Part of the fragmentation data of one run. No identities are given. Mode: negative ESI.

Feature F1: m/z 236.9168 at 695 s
236.916 100

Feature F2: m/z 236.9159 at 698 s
236.920 100

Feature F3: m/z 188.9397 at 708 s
126.905 100

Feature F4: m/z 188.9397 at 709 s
126.906 100

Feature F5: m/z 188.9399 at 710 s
126.905 100

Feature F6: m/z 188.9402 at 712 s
188.942 11
126.906 100

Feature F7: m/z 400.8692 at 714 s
400.870 93
294.905 100

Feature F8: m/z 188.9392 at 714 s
126.905 100

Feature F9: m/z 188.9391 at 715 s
126.906 100

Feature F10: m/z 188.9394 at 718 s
188.939 13
126.905 100

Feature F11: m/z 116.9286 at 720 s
116.929 100
100.926 22

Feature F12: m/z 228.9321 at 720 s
206.952 13
188.939 100
122.969 48

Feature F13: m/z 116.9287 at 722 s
116.928 100
100.926 33

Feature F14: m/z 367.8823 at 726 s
100.987 100

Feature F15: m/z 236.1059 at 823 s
177.092 100

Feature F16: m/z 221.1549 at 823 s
221.152 100
220.148 97

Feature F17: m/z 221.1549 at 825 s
221.157 100
221.154 95

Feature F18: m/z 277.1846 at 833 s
277.186 100

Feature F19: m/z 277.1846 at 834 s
277.183 100

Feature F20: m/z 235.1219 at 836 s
235.125 30
207.140 39
177.093 100
156.939 22

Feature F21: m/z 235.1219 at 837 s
235.122 48
177.092 100

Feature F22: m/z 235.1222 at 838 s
218.094 100
177.093 93

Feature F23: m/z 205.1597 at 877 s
205.160 100
189.129 12

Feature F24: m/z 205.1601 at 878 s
205.161 100
189.130 3

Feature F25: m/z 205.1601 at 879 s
205.160 100
196.805 5

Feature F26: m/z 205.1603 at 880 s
205.160 100
189.132 7

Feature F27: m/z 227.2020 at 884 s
188.941 100

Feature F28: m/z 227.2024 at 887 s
227.199 100
188.935 92

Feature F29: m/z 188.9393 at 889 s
126.905 100

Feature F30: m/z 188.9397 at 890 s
188.938 65
126.905 100

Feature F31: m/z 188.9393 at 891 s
126.905 100

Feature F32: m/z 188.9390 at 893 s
126.906 100

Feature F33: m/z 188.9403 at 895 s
188.941 22
126.905 100

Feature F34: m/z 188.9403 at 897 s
188.940 38
126.905 100

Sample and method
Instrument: Bruker timsTOF
Run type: blank
Dataset: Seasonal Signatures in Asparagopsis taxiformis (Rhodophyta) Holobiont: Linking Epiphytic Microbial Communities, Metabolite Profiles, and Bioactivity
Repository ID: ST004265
